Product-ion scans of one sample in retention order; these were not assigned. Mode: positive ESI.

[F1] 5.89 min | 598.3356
# mass, I(rel) [%]
356.266, 15
355.263, 53
245.155, 4
209.064, 9
208.060, 83
191.053, 5
190.050, 55
163.058, 10
162.055, 100
146.060, 18

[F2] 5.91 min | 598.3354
# mass, I(rel) [%]
356.266, 15
355.263, 53
209.064, 9
208.060, 69
191.053, 6
190.050, 49
163.059, 10
162.055, 100
146.060, 7

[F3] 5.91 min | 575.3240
# mass, I(rel) [%]
412.258, 9
347.178, 8
319.183, 25
300.179, 11
299.175, 45
272.183, 21
271.180, 100
229.154, 8
172.116, 10
158.097, 12

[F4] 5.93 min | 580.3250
# mass, I(rel) [%]
356.266, 23
355.263, 82
271.180, 10
208.060, 41
192.067, 34
190.049, 41
174.055, 31
163.057, 9
162.055, 100
146.060, 70

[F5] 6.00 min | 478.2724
# mass, I(rel) [%]
449.257, 8
299.175, 10
272.184, 19
271.181, 100
206.101, 14
184.074, 9
172.115, 13
158.097, 49
149.096, 10
124.112, 17

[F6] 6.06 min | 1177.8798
# mass, I(rel) [%]
787.596, 4
786.593, 16
785.589, 28
767.578, 6
376.292, 9
375.289, 36
359.285, 6
358.282, 50
357.279, 100
339.268, 12

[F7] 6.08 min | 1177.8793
# mass, I(rel) [%]
786.592, 11
785.589, 21
767.578, 4
376.292, 7
375.289, 27
359.285, 5
358.282, 39
357.279, 100
339.268, 9

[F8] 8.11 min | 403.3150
# mass, I(rel) [%]
403.315, 100
401.300, 7
277.143, 8
221.077, 7
219.099, 16
203.068, 8
197.075, 11
123.079, 9
123.041, 20
97.063, 6

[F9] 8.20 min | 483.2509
# mass, I(rel) [%]
295.149, 56
237.108, 86
223.093, 47
209.075, 69
195.098, 71
193.082, 62
181.083, 65
177.089, 54
137.056, 77
123.041, 100

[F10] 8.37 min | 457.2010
# mass, I(rel) [%]
455.331, 100
255.117, 18
237.109, 13
209.078, 19
197.078, 17
195.099, 20
181.081, 17
179.067, 21
123.079, 15
123.041, 32

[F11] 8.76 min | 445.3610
# mass, I(rel) [%]
445.361, 100
443.343, 12
255.117, 8
237.144, 6
237.110, 6
195.099, 5
137.056, 5
123.081, 6
123.041, 13
97.065, 5

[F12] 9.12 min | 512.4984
# mass, I(rel) [%]
512.497, 87
284.264, 17
283.261, 94
257.265, 14
256.262, 100
251.122, 9
197.075, 11
137.057, 10
123.079, 12
123.041, 20

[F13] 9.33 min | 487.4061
# mass, I(rel) [%]
487.407, 100
485.392, 14
283.111, 3
223.093, 4
209.076, 8
197.077, 5
181.083, 8
179.065, 5
123.080, 4
123.041, 10

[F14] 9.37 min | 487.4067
# mass, I(rel) [%]
487.406, 100
485.388, 11
255.116, 8
235.128, 5
209.077, 14
197.077, 5
181.083, 10
137.056, 5
123.080, 5
123.041, 16

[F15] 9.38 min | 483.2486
# mass, I(rel) [%]
237.108, 51
209.077, 25
197.075, 30
193.082, 28
181.082, 35
179.067, 32
137.095, 25
137.058, 41
123.040, 100
109.100, 31

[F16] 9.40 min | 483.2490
# mass, I(rel) [%]
237.107, 44
235.129, 40
223.093, 39
209.077, 38
181.083, 53
179.103, 41
179.067, 40
137.056, 38
123.041, 100
121.060, 43

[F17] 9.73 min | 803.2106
# mass, I(rel) [%]
803.210, 100
800.178, 3
438.284, 4
409.264, 3
211.091, 3
209.076, 4
197.076, 3
137.056, 3
123.041, 5
117.090, 3

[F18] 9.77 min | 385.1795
# mass, I(rel) [%]
255.117, 100
237.109, 25
209.075, 19
197.077, 28
195.098, 25
183.061, 47
181.082, 23
137.056, 20
123.041, 62
109.100, 17

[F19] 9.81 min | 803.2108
# mass, I(rel) [%]
803.209, 100
496.325, 3
467.303, 3
438.282, 3
255.119, 3
251.126, 3
195.098, 3
137.057, 3
123.041, 5
117.089, 3

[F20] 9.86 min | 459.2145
# mass, I(rel) [%]
269.134, 37
255.119, 69
221.114, 25
197.076, 52
195.099, 28
183.061, 41
181.082, 57
179.067, 25
137.057, 36
123.041, 100

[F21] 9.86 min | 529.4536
# mass, I(rel) [%]
529.453, 100
527.435, 15
527.384, 3
255.119, 4
209.077, 5
197.078, 5
193.082, 4
181.082, 6
137.056, 5
123.041, 8

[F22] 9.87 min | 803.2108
# mass, I(rel) [%]
803.209, 100
496.327, 2
467.306, 3
438.283, 2
295.149, 2
255.117, 3
197.076, 3
175.132, 3
137.056, 3
123.042, 4

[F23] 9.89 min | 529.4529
# mass, I(rel) [%]
529.453, 100
527.439, 18
267.118, 6
255.116, 7
209.076, 8
197.077, 7
193.080, 6
181.083, 7
137.057, 8
123.040, 17

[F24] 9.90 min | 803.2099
# mass, I(rel) [%]
803.208, 100
467.303, 4
438.281, 3
255.117, 3
197.077, 3
195.096, 3
181.083, 2
137.056, 4
123.041, 5
117.090, 3

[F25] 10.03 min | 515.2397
# mass, I(rel) [%]
295.150, 31
255.118, 47
237.109, 42
209.075, 51
197.077, 42
195.096, 38
181.083, 67
179.066, 28
137.055, 38
123.041, 100

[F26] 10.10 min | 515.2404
# mass, I(rel) [%]
311.146, 22
255.117, 48
223.092, 23
211.092, 21
209.076, 42
197.076, 38
195.097, 29
181.081, 61
137.056, 45
123.041, 100

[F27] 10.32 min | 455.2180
# mass, I(rel) [%]
267.116, 32
251.124, 27
237.106, 26
221.112, 23
209.076, 48
193.082, 43
181.082, 35
179.103, 24
137.056, 35
123.040, 100

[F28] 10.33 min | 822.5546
# mass, I(rel) [%]
822.554, 100
820.526, 3
820.206, 4
819.869, 6
819.535, 16
819.202, 19
818.864, 7
554.362, 3
525.341, 3
438.283, 3

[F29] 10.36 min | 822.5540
# mass, I(rel) [%]
822.554, 100
820.534, 3
820.202, 3
819.871, 6
819.538, 12
819.202, 19
818.869, 6
554.363, 2
496.322, 3
467.301, 2

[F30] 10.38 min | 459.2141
# mass, I(rel) [%]
457.342, 25
255.117, 57
237.107, 26
197.077, 44
193.081, 23
183.059, 29
181.081, 38
137.056, 45
123.040, 100
121.063, 22

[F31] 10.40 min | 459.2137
# mass, I(rel) [%]
269.133, 36
255.118, 79
251.122, 33
237.107, 36
197.076, 39
193.082, 38
183.061, 53
181.082, 50
137.057, 62
123.040, 100

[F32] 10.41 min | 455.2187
# mass, I(rel) [%]
267.116, 45
255.116, 44
237.107, 34
223.090, 36
209.074, 72
197.077, 32
195.099, 37
193.081, 48
181.081, 55
123.041, 100

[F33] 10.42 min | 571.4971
# mass, I(rel) [%]
571.498, 100
569.479, 16
329.151, 6
255.116, 9
237.107, 6
209.076, 8
197.075, 10
181.082, 9
137.056, 9
123.041, 16

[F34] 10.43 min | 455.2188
# mass, I(rel) [%]
267.117, 37
237.107, 37
223.092, 37
209.074, 56
207.097, 43
197.075, 52
193.080, 33
181.080, 36
137.056, 48
123.041, 100

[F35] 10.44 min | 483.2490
# mass, I(rel) [%]
481.235, 39
295.149, 47
237.106, 65
223.092, 43
221.113, 41
209.076, 51
193.082, 48
181.082, 57
137.055, 52
123.041, 100

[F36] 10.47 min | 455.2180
# mass, I(rel) [%]
237.107, 37
223.091, 37
209.076, 60
197.075, 34
193.082, 43
181.082, 45
179.066, 30
177.085, 26
137.056, 36
123.040, 100

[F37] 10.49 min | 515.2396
# mass, I(rel) [%]
513.257, 37
255.118, 38
251.123, 44
237.106, 45
209.077, 56
197.075, 59
195.097, 55
181.082, 87
137.056, 38
123.041, 100

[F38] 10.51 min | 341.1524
# mass, I(rel) [%]
341.152, 29
255.118, 27
211.090, 16
209.075, 100
193.079, 19
183.060, 68
181.082, 27
123.080, 14
123.041, 53
121.062, 23

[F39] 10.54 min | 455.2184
# mass, I(rel) [%]
267.119, 33
255.118, 44
237.109, 42
209.076, 75
197.075, 33
193.081, 37
183.060, 35
181.082, 55
137.056, 31
123.040, 100

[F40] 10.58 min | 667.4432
# mass, I(rel) [%]
667.443, 100
329.155, 6
255.116, 6
237.107, 6
209.077, 5
197.076, 7
193.082, 5
181.082, 9
137.055, 5
123.041, 11

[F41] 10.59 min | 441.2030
# mass, I(rel) [%]
439.222, 33
255.117, 32
251.121, 45
237.107, 57
209.076, 33
197.075, 38
195.097, 30
193.081, 33
183.061, 30
123.040, 100

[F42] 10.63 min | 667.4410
# mass, I(rel) [%]
667.442, 100
329.150, 6
255.116, 6
237.109, 7
223.091, 7
197.076, 8
195.098, 6
181.081, 7
137.056, 6
123.040, 13

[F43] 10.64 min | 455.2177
# mass, I(rel) [%]
267.117, 34
255.116, 33
237.106, 38
223.090, 40
209.076, 90
197.075, 36
181.081, 51
179.066, 34
137.056, 36
123.040, 100

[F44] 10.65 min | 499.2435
# mass, I(rel) [%]
497.262, 28
255.115, 34
237.105, 48
197.077, 40
195.097, 42
193.081, 34
181.081, 78
177.086, 32
137.055, 27
123.040, 100

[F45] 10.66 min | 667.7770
# mass, I(rel) [%]
667.777, 100
329.152, 14
255.115, 14
237.107, 14
197.079, 11
195.097, 11
193.083, 10
181.082, 17
137.055, 11
123.041, 23

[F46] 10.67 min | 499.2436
# mass, I(rel) [%]
255.116, 61
253.102, 37
237.107, 51
235.126, 51
209.075, 40
197.075, 38
195.096, 53
181.081, 70
179.067, 42
123.040, 100

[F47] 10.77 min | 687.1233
# mass, I(rel) [%]
687.123, 100
685.560, 10
685.426, 11
684.949, 7
684.700, 8
329.153, 10
255.116, 8
209.076, 7
137.056, 8
123.039, 11

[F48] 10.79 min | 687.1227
# mass, I(rel) [%]
687.122, 100
685.565, 6
685.426, 10
684.947, 6
684.699, 7
684.447, 6
329.152, 9
197.076, 5
181.082, 6
123.040, 10

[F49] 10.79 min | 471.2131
# mass, I(rel) [%]
255.118, 38
237.106, 35
223.091, 38
211.092, 38
209.076, 60
197.076, 30
193.082, 39
181.081, 54
137.056, 30
123.040, 100

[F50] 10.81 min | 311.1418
# mass, I(rel) [%]
311.141, 23
309.155, 16
251.121, 23
221.111, 19
183.060, 30
181.082, 100
179.065, 20
137.057, 13
123.040, 54
121.062, 18

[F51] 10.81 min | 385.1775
# mass, I(rel) [%]
255.116, 100
253.102, 18
237.107, 23
197.075, 28
183.061, 49
181.081, 31
179.068, 25
137.056, 23
123.040, 62
121.061, 23

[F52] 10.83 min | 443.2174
# mass, I(rel) [%]
255.117, 68
237.106, 47
235.127, 34
197.075, 45
195.095, 36
193.081, 34
183.061, 34
181.080, 41
137.055, 54
123.040, 100

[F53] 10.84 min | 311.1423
# mass, I(rel) [%]
311.143, 29
309.162, 38
309.127, 24
251.123, 22
237.105, 27
183.060, 45
181.080, 100
179.065, 23
123.040, 40
121.060, 23

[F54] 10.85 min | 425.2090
# mass, I(rel) [%]
425.210, 33
267.118, 42
237.106, 68
221.114, 34
193.079, 43
181.080, 68
179.065, 40
177.086, 38
137.055, 37
123.040, 100

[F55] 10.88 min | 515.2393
# mass, I(rel) [%]
513.260, 25
255.115, 43
251.121, 23
209.076, 31
197.076, 50
195.096, 43
181.081, 49
137.056, 36
123.040, 100
121.060, 23

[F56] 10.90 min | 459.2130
# mass, I(rel) [%]
457.336, 30
269.131, 38
255.117, 57
197.076, 58
193.081, 32
183.062, 34
181.082, 63
165.050, 29
137.055, 37
123.041, 100

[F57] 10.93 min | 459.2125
# mass, I(rel) [%]
255.116, 86
237.105, 32
223.091, 26
211.092, 26
197.076, 49
195.096, 30
183.061, 41
181.080, 52
137.056, 66
123.041, 100

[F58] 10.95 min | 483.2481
# mass, I(rel) [%]
483.251, 36
481.232, 35
237.106, 72
235.127, 45
209.074, 48
197.076, 33
193.081, 39
181.082, 44
137.057, 34
123.041, 100

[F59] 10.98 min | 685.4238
# mass, I(rel) [%]
685.424, 100
329.152, 1
255.115, 2
253.102, 1
211.089, 1
209.075, 1
197.075, 1
181.081, 1
137.056, 1
123.040, 2

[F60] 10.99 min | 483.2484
# mass, I(rel) [%]
481.227, 32
295.147, 30
237.108, 45
223.090, 46
209.075, 61
197.075, 35
193.081, 47
181.082, 67
137.055, 42
123.040, 100

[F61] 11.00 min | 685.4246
# mass, I(rel) [%]
685.424, 100
683.584, 1
369.180, 1
329.154, 1
237.108, 1
209.076, 1
197.076, 1
183.061, 1
137.055, 1
123.041, 2

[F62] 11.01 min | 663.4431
# mass, I(rel) [%]
663.439, 20
608.384, 14
607.381, 34
552.325, 23
551.319, 59
496.264, 37
495.259, 100
439.197, 31
329.153, 10
123.040, 16

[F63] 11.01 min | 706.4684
# mass, I(rel) [%]
706.470, 100
403.188, 4
329.151, 5
295.149, 3
255.117, 4
211.090, 3
209.077, 3
197.077, 4
181.082, 3
123.040, 3

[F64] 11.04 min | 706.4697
# mass, I(rel) [%]
706.469, 100
403.189, 3
341.153, 3
329.154, 5
255.117, 4
197.075, 5
195.097, 3
181.082, 4
137.055, 4
123.041, 5

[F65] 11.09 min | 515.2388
# mass, I(rel) [%]
267.117, 38
255.117, 71
237.108, 39
209.075, 56
197.076, 62
195.096, 56
181.081, 62
179.066, 39
137.056, 70
123.040, 100

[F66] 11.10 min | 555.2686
# mass, I(rel) [%]
553.288, 38
253.139, 41
237.107, 49
209.075, 34
197.075, 34
195.097, 56
193.081, 47
181.081, 75
137.054, 37
123.040, 100

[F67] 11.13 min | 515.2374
# mass, I(rel) [%]
513.257, 32
255.115, 38
251.122, 30
237.107, 39
209.077, 48
197.076, 52
195.096, 39
181.081, 45
137.057, 39
123.040, 100

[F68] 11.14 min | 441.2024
# mass, I(rel) [%]
255.117, 70
237.106, 73
235.127, 43
209.074, 48
197.075, 43
195.095, 43
183.061, 41
181.081, 51
137.055, 37
123.040, 100

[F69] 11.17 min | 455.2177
# mass, I(rel) [%]
267.118, 26
251.122, 27
223.090, 30
209.074, 43
197.076, 30
195.097, 32
193.081, 33
181.079, 38
137.055, 39
123.040, 100

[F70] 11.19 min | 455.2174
# mass, I(rel) [%]
255.118, 32
251.123, 32
237.106, 31
209.075, 58
197.075, 40
193.081, 34
181.081, 32
179.101, 26
137.055, 52
123.040, 100

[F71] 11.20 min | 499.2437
# mass, I(rel) [%]
295.146, 48
255.116, 52
237.106, 57
235.126, 41
209.075, 41
197.076, 47
181.082, 77
179.064, 39
177.086, 39
123.041, 100

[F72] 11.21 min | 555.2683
# mass, I(rel) [%]
553.288, 42
251.122, 37
237.106, 69
221.113, 42
209.076, 41
197.077, 50
193.081, 47
181.081, 80
137.057, 61
123.040, 100

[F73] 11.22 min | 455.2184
# mass, I(rel) [%]
267.115, 40
251.121, 34
237.105, 53
209.076, 73
197.077, 34
195.096, 33
193.081, 55
181.081, 47
137.055, 34
123.040, 100

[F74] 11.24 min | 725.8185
# mass, I(rel) [%]
725.818, 100
686.426, 8
685.427, 17
295.147, 3
255.119, 4
209.075, 3
197.074, 3
195.098, 3
137.056, 4
123.039, 7

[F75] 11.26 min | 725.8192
# mass, I(rel) [%]
725.818, 100
686.432, 4
685.426, 11
329.152, 4
209.076, 4
197.075, 4
195.097, 3
181.081, 3
137.055, 5
123.040, 6

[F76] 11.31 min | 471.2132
# mass, I(rel) [%]
281.135, 27
255.116, 29
237.106, 29
209.076, 67
207.098, 37
197.075, 39
193.081, 38
181.081, 42
137.055, 29
123.040, 100

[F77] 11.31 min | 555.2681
# mass, I(rel) [%]
311.143, 43
251.124, 51
237.108, 77
209.078, 51
197.077, 46
195.095, 45
193.082, 53
181.082, 65
137.057, 45
123.040, 100

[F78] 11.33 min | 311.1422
# mass, I(rel) [%]
311.139, 23
309.163, 28
309.128, 24
221.112, 16
195.099, 15
183.061, 32
181.082, 100
137.056, 16
125.021, 18
123.041, 39

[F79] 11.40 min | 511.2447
# mass, I(rel) [%]
511.245, 31
509.271, 33
265.103, 31
237.107, 51
223.093, 31
221.111, 36
209.075, 62
193.081, 36
181.082, 61
123.041, 100

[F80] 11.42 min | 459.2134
# mass, I(rel) [%]
457.340, 27
329.150, 27
255.118, 62
253.102, 26
197.075, 37
195.096, 29
183.061, 37
181.081, 50
137.055, 44
123.041, 100

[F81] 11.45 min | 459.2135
# mass, I(rel) [%]
457.336, 37
269.134, 25
255.116, 58
251.125, 24
237.107, 31
197.076, 29
195.096, 21
181.081, 29
137.056, 33
123.040, 100

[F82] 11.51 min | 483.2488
# mass, I(rel) [%]
483.247, 45
237.106, 67
235.127, 39
223.092, 41
209.076, 49
193.083, 34
181.081, 62
179.066, 35
137.055, 56
123.040, 100

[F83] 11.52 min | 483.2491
# mass, I(rel) [%]
483.249, 33
255.118, 34
237.108, 43
223.092, 46
221.114, 34
209.076, 44
195.097, 37
181.082, 83
179.065, 34
123.041, 100

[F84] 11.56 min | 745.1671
# mass, I(rel) [%]
745.167, 100
387.194, 4
329.153, 4
255.116, 3
237.108, 4
197.077, 4
195.099, 3
181.081, 5
137.057, 6
123.040, 10

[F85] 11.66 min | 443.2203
# mass, I(rel) [%]
255.118, 61
237.108, 47
209.076, 44
197.076, 36
195.097, 38
183.061, 33
181.082, 49
179.067, 33
137.056, 41
123.041, 100

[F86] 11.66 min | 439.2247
# mass, I(rel) [%]
437.213, 42
251.123, 56
251.086, 38
237.109, 52
209.079, 55
197.077, 42
193.083, 51
181.082, 58
137.055, 42
123.041, 100

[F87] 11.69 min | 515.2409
# mass, I(rel) [%]
513.259, 37
256.262, 44
255.118, 42
237.108, 49
209.078, 53
197.078, 52
195.098, 43
181.081, 68
137.056, 62
123.041, 100

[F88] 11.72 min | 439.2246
# mass, I(rel) [%]
439.223, 38
437.206, 39
251.123, 42
237.107, 43
209.077, 55
193.082, 51
181.082, 52
177.087, 42
137.057, 45
123.040, 100

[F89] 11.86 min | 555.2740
# mass, I(rel) [%]
552.633, 45
255.119, 29
237.109, 40
223.095, 28
209.078, 38
197.078, 49
193.083, 39
181.083, 56
137.056, 43
123.041, 100

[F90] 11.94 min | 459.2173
# mass, I(rel) [%]
269.136, 41
255.119, 83
211.092, 27
197.078, 57
193.084, 44
183.062, 38
181.083, 54
179.067, 29
137.057, 53
123.042, 100

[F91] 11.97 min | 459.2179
# mass, I(rel) [%]
457.336, 31
269.134, 41
255.119, 100
237.108, 39
197.078, 75
195.098, 47
183.062, 57
181.084, 69
137.056, 58
123.042, 97

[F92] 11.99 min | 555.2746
# mass, I(rel) [%]
255.121, 34
251.125, 36
237.109, 49
223.093, 39
197.078, 43
195.100, 48
193.083, 40
181.084, 54
137.057, 58
123.041, 100

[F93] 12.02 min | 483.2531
# mass, I(rel) [%]
481.241, 41
295.149, 42
237.110, 45
223.094, 43
209.079, 44
195.098, 36
193.083, 43
181.084, 64
137.058, 42
123.042, 100

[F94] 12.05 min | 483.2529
# mass, I(rel) [%]
295.151, 43
255.119, 40
237.111, 75
235.129, 52
223.094, 56
209.079, 51
195.100, 40
193.084, 54
181.083, 58
123.042, 100

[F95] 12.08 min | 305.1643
# mass, I(rel) [%]
303.308, 29
303.156, 100
289.141, 40
249.109, 80
247.095, 59
212.240, 31
191.069, 71
167.994, 67
109.065, 32
107.086, 27

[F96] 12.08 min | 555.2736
# mass, I(rel) [%]
552.633, 34
237.109, 44
223.095, 39
209.077, 35
197.079, 45
195.101, 45
193.083, 40
181.084, 79
137.057, 54
123.042, 100

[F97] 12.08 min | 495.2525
# mass, I(rel) [%]
493.239, 45
251.123, 48
237.107, 53
209.079, 40
197.079, 46
193.084, 48
181.082, 40
179.068, 39
137.058, 58
123.042, 100

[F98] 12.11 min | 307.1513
# mass, I(rel) [%]
307.155, 39
305.205, 11
305.156, 100
251.124, 9
249.109, 24
221.114, 13
219.135, 9
193.082, 9
179.068, 13
167.993, 8

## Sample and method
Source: Mus musculus
MS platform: maXis
Preparation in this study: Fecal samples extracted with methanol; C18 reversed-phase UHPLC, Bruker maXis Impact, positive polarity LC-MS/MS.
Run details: method: C18 RP-UHPLC, positive mode, maXis Impact; material: feces; extract: methanol
Title: SEED Mouse Fecal
